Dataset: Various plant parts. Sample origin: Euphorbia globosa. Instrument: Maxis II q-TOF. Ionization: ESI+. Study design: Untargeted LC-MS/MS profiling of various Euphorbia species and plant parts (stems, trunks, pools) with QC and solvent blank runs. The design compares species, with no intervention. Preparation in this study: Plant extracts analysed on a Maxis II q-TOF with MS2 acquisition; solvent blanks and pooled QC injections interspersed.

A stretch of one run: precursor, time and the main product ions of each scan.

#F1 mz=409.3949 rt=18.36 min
strong (>30%): 109.101 149.132 163.148 191.180 205.195 217.195 219.211
medium (5-30%): 95.085 123.116 203.179

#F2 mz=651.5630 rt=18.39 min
strong (>30%): 191.180 409.382
medium (5-30%): 109.100 121.100 137.134 149.132 203.181 205.195 410.387 601.480

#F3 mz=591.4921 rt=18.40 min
strong (>30%): 191.180 425.377
medium (5-30%): 121.101 149.134 151.112 192.182 203.181 217.195 423.361 426.379

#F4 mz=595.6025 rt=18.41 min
strong (>30%): 191.179 192.183 409.380 425.376
medium (5-30%): 109.102 149.132 203.178 217.195 410.385 426.381

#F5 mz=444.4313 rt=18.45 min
strong (>30%): 409.382 427.393 428.398
medium (5-30%): 187.149 189.165 201.164 207.175 207.210 339.305 410.389

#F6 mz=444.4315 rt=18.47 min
strong (>30%): 409.382 427.392 428.396
medium (5-30%): 95.085 187.149 189.165 201.164 207.174 207.211 410.381

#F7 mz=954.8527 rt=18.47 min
strong (>30%): 409.385
medium (5-30%): 191.180 219.211 410.387 469.405 470.408 486.430
weak (<5%): 487.434

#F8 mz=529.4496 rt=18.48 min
strong (>30%): 409.383 410.386
medium (5-30%): 109.101 137.132 191.180 205.196 219.212 411.390 469.405 470.407

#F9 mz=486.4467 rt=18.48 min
strong (>30%): 409.386 410.388
medium (5-30%): 137.133 191.180 205.196 219.212 259.243 469.405
weak (<5%): 411.390 470.408

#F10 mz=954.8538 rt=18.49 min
strong (>30%): 409.386 469.406
medium (5-30%): 191.180 219.212 410.388 470.408 486.432
weak (<5%): 487.434

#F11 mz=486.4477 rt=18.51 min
strong (>30%): 409.386 410.388
medium (5-30%): 137.133 191.180 205.196 219.212 259.243 469.405 470.408
weak (<5%): 411.390

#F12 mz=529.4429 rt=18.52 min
strong (>30%): 409.383 410.386
medium (5-30%): 137.132 191.179 205.195 219.211 259.241 411.389 469.402 470.407

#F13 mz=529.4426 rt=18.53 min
strong (>30%): 409.383 410.386
medium (5-30%): 137.132 191.180 205.195 219.211 259.241 411.389 469.404 470.406

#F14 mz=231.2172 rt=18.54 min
strong (>30%): 83.089 93.069 107.084 109.099 121.099 122.102 123.117 135.117 161.131 175.147

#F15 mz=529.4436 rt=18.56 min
strong (>30%): 409.383 410.387
medium (5-30%): 137.132 191.179 205.197 219.211 259.241 411.391 469.404 470.407

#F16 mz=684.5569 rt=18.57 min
strong (>30%): 239.056 241.071 297.133 313.128 315.144 425.253 427.269
medium (5-30%): 221.045 257.066 295.119

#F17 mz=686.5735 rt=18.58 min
strong (>30%): 241.071 297.133 315.144 427.267
medium (5-30%): 169.050 223.060 239.055 242.075 313.126 428.273

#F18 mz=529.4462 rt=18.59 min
strong (>30%): 409.383 410.386
medium (5-30%): 137.131 191.179 205.196 219.211 259.241 411.389 469.404 470.406

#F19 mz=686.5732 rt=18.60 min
strong (>30%): 241.071 297.133 315.143
medium (5-30%): 169.050 197.082 239.056 242.073 259.081 371.207 427.267

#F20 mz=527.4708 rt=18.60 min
strong (>30%): 409.381 410.384
medium (5-30%): 137.132 149.130 191.179 205.196 219.211 259.245 469.403 470.407

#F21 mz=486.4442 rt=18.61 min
strong (>30%): 409.383 410.386
medium (5-30%): 95.085 109.101 137.132 191.180 205.195 219.211 259.242 469.403

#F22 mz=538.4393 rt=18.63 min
strong (>30%): 409.382 410.386
medium (5-30%): 137.132 259.243 271.242 281.295 282.281 299.305
weak (<5%): 95.086 411.387

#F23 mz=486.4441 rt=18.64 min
strong (>30%): 409.383 410.386
medium (5-30%): 95.085 137.133 191.179 203.180 205.195 219.211 259.241 469.403

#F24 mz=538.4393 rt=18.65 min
strong (>30%): 409.383 410.386
medium (5-30%): 137.133 259.243 299.306 411.390
weak (<5%): 95.085 191.180 271.242

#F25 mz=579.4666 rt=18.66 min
strong (>30%): 409.383
medium (5-30%): 109.102 137.135 191.179 203.179 205.197 217.198 229.194 259.243 410.385

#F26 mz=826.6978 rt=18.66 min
strong (>30%): 664.623 665.625
medium (5-30%): 646.610 647.614 666.630

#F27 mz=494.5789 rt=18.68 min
strong (>30%): 475.401 476.403
medium (5-30%): 239.112 254.251 457.391 477.404
weak (<5%): 171.014 223.125 492.422

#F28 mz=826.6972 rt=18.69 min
strong (>30%): 664.625 665.624
medium (5-30%): 646.618 666.628

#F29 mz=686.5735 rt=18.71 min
strong (>30%): 239.056 241.071
medium (5-30%): 169.050 221.045 259.082 295.118 297.133 315.144 371.207 427.267

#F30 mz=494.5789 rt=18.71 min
strong (>30%): 475.400 476.403
medium (5-30%): 457.393 477.394 478.399

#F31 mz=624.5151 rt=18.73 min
strong (>30%): 409.383 410.386
medium (5-30%): 95.085 109.101 137.132 191.180 203.181 205.196 259.243 271.243

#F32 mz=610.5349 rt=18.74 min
strong (>30%): 149.096 167.107 409.382 410.386
medium (5-30%): 95.085 107.085 137.132 149.132 191.180 259.240

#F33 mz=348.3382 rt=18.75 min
strong (>30%): 189.115 230.143 239.234 290.152 313.274 314.284
medium (5-30%): 307.198 311.282 329.283 330.309

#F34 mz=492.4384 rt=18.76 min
strong (>30%): 475.399 476.401
medium (5-30%): 457.388 477.398
weak (<5%): 239.115

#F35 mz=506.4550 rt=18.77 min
strong (>30%): 489.415 490.417
medium (5-30%): 471.409 491.415
weak (<5%): 489.498

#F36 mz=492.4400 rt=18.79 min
strong (>30%): 475.399 476.402
medium (5-30%): 457.388 477.398

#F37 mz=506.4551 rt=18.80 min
strong (>30%): 489.414 490.416
medium (5-30%): 471.406 491.419
weak (<5%): 491.528

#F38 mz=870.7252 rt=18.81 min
strong (>30%): 708.650 709.652
medium (5-30%): 690.633 710.653

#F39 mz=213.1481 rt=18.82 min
strong (>30%): 129.047 145.042 195.133
medium (5-30%): 111.035 130.048 131.024 180.101 191.021 196.127 197.110

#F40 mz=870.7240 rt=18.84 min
strong (>30%): 708.648 709.650
medium (5-30%): 690.641 710.652

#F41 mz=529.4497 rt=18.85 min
strong (>30%): 409.382 410.384
medium (5-30%): 109.100 121.060 137.132 191.180 219.210 411.386 469.402 470.410

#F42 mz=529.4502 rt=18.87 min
strong (>30%): 409.382 410.385
medium (5-30%): 109.100 121.060 137.131 179.178 191.182 219.210 411.392 469.398

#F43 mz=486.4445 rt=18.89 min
strong (>30%): 409.384 410.387
medium (5-30%): 109.101 137.132 191.180 205.195 219.211 411.389 469.403
weak (<5%): 95.085

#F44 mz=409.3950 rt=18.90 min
strong (>30%): 95.085 109.100 137.133 149.133 163.148 191.180 203.180 205.195 217.196 219.211

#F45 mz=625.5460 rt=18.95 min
strong (>30%): 409.382 410.386
medium (5-30%): 109.100 137.132 177.165 191.181 203.180 205.196 229.196 259.242

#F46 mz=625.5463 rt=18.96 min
strong (>30%): 409.383 410.386
medium (5-30%): 109.101 137.132 177.164 191.180 203.181 205.197 217.197 229.196

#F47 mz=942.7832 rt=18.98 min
strong (>30%): 762.696 763.698
medium (5-30%): 744.685 745.691 764.702 924.747
weak (<5%): 925.752

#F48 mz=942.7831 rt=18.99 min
strong (>30%): 762.696 763.698
medium (5-30%): 410.386 744.683 745.691 764.704 924.750 925.751
weak (<5%): 411.388

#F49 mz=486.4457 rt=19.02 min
strong (>30%): 409.385
medium (5-30%): 191.180 203.180 205.196 219.211 229.196 410.387 469.404
weak (<5%): 189.164 217.195

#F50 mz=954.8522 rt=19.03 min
strong (>30%): 409.385
medium (5-30%): 229.196 410.387 469.405 486.431 487.434
weak (<5%): 191.180 219.211 470.408

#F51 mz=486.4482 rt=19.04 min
strong (>30%): 409.386 410.388
medium (5-30%): 191.180 203.180 205.196 219.212 229.196 411.390 469.405
weak (<5%): 217.196

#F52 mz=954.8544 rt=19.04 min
strong (>30%): 409.386
medium (5-30%): 229.196 410.387 469.405 470.408 486.432 487.434
weak (<5%): 191.180 219.211

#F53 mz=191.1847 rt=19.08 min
strong (>30%): 95.084 121.101 135.116 149.132
medium (5-30%): 83.083 93.069 105.072 107.083 109.140 176.125

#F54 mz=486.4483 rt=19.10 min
strong (>30%): 409.387 410.388
medium (5-30%): 191.181 203.181 205.196 217.196 219.212 229.196 411.390 469.405

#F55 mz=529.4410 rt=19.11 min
strong (>30%): 409.382 410.386
medium (5-30%): 191.179 205.196 219.210 229.195 411.387 469.403 470.406 486.429

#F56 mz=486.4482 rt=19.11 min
strong (>30%): 409.386
medium (5-30%): 177.164 191.180 203.181 205.196 219.211 229.196 410.387 469.405
weak (<5%): 217.196

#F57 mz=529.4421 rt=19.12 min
strong (>30%): 409.383 410.386
medium (5-30%): 191.180 205.195 219.211 229.195 411.389 469.403 470.408 486.429

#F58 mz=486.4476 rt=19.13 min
strong (>30%): 409.386
medium (5-30%): 177.164 191.180 203.180 205.195 219.211 229.196 410.388 469.404
weak (<5%): 470.407

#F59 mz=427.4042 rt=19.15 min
strong (>30%): 137.132 259.244 409.383 425.374
medium (5-30%): 95.085 149.132 177.164 191.178 217.196 410.385

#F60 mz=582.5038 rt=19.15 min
strong (>30%): 409.383 410.386
medium (5-30%): 137.134 177.164 189.164 191.179 203.180 205.197 217.197 229.195

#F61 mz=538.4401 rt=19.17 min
strong (>30%): 409.382 410.385
medium (5-30%): 137.132 189.162 191.179 203.181 205.195 217.194 229.195 299.307

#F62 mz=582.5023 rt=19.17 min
strong (>30%): 409.382 410.386
medium (5-30%): 137.132 177.163 191.180 203.181 205.195 217.194 229.197 231.211

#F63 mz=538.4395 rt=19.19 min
strong (>30%): 409.382 410.385
medium (5-30%): 189.164 203.181 205.194 217.195 229.195 411.389
weak (<5%): 137.133

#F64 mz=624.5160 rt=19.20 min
strong (>30%): 409.383 410.386
medium (5-30%): 109.101 137.132 189.163 191.179 203.179 205.196 217.195 229.195

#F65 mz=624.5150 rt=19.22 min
strong (>30%): 409.383 410.386
medium (5-30%): 137.133 177.164 189.164 191.180 203.180 205.195 217.195 229.196

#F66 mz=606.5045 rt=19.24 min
strong (>30%): 409.383
medium (5-30%): 95.085 109.101 137.132 163.076 165.091 181.086 191.179 259.242 410.386

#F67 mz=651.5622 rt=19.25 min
strong (>30%): 409.383
medium (5-30%): 137.132 177.165 181.087 191.178 203.179 205.195 259.242 410.386 601.483

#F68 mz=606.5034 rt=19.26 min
strong (>30%): 409.383
medium (5-30%): 95.085 137.132 149.132 165.091 191.179 203.179 259.242 271.242 410.386

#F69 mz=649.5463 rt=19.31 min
strong (>30%): 409.382
medium (5-30%): 109.102 137.133 177.166 189.166 203.179 229.190 410.382 425.376 601.483

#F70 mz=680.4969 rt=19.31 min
strong (>30%): 607.390 663.453 664.456
medium (5-30%): 409.383 551.327 608.393 665.458

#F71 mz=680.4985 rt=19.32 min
strong (>30%): 663.455 664.457
medium (5-30%): 551.328 607.391 608.394 665.460

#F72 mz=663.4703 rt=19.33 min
strong (>30%): 551.328 607.390 608.395
medium (5-30%): 495.265 496.270 552.330 609.392 644.589
weak (<5%): 409.384 425.377

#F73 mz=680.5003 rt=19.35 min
strong (>30%): 663.456 664.459
medium (5-30%): 551.328 607.391 608.395 665.460

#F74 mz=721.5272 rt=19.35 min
strong (>30%): 663.451 664.457
medium (5-30%): 607.394

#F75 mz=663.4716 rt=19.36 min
strong (>30%): 551.328 607.390 608.393
medium (5-30%): 495.266 496.270 552.331 609.393

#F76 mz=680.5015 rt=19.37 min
strong (>30%): 607.392 663.456 664.459
medium (5-30%): 551.328 608.395 665.461

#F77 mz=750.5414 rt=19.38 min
strong (>30%): 88.075 663.455
medium (5-30%): 89.078 664.456
weak (<5%): 607.391

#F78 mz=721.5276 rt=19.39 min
strong (>30%): 663.449
medium (5-30%): 409.379 551.329 607.387 664.454

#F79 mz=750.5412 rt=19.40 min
strong (>30%): 88.075 663.449
medium (5-30%): 89.077 664.457
weak (<5%): 607.387

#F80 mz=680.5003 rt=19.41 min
strong (>30%): 663.455 664.457
medium (5-30%): 551.328 607.391 608.394 665.458

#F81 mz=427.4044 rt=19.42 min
strong (>30%): 137.132 149.131 189.164 191.179 229.195 409.382 410.387 425.376
medium (5-30%): 203.180 217.195

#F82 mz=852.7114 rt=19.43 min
strong (>30%): 262.253 672.626 673.628 834.679 835.683
medium (5-30%): 654.614 655.615 674.641 690.638 836.682

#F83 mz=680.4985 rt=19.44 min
strong (>30%): 663.453 664.456
medium (5-30%): 88.075 551.327 607.391 608.394 665.459

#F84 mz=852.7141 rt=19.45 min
strong (>30%): 262.253 672.628 673.629 834.678 835.682
medium (5-30%): 654.619 655.621 674.630 690.636 836.687

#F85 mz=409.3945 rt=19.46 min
strong (>30%): 95.085 109.101 123.117 137.132 149.133 163.148 191.180 203.179 205.196 219.212

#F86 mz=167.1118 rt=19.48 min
strong (>30%): 79.054 93.069 107.049 111.044 121.101 131.085 149.097 167.109
medium (5-30%): 81.069 125.060

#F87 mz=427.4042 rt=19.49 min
strong (>30%): 137.132 189.164 229.196 409.382 410.385
medium (5-30%): 95.085 109.101 149.133 177.165 425.376

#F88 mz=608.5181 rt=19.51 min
strong (>30%): 409.383 410.386
medium (5-30%): 137.132 177.164 183.102 191.179 203.180 205.195 217.196 229.195

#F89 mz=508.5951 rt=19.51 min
strong (>30%): 489.416 490.416
medium (5-30%): 471.402 491.413 492.417

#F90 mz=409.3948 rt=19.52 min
strong (>30%): 95.085 109.101 123.117 137.133 149.132 163.148 191.180 203.179 205.195 219.211

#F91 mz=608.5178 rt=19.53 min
strong (>30%): 409.383 410.386
medium (5-30%): 137.132 165.092 177.164 183.102 191.180 203.180 205.196 229.196

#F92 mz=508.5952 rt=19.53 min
strong (>30%): 489.415 490.419
medium (5-30%): 491.417 492.414

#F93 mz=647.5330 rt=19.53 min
strong (>30%): 409.383 410.386
medium (5-30%): 149.136 191.179 203.180 217.197 229.194 230.208 411.393 601.495

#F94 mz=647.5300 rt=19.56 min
strong (>30%): 409.381 410.387
medium (5-30%): 81.070 95.085 109.100 177.166 179.179 191.179 229.197 411.390

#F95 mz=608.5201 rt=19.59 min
strong (>30%): 409.382 410.386
medium (5-30%): 95.086 137.133 165.091 177.164 183.102 191.180 205.196 229.196

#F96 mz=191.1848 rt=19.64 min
strong (>30%): 95.085 107.086 121.100 135.116
medium (5-30%): 70.072 93.087 109.105 111.120 123.089 149.134

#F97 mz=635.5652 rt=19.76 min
strong (>30%): 191.181 409.383
medium (5-30%): 95.084 109.101 135.120 149.134 205.198 217.197 410.387 601.482

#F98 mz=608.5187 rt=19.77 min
strong (>30%): 409.383 410.386
medium (5-30%): 137.133 165.091 177.164 183.102 191.180 205.195 229.196 259.240

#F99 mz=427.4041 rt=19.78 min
strong (>30%): 95.084 137.132 149.133 189.164 409.382 410.386 425.377
medium (5-30%): 123.116 191.179 259.243

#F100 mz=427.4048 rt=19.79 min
strong (>30%): 137.132 409.383
medium (5-30%): 95.086 109.102 123.117 149.132 189.165 259.242 410.388 425.375
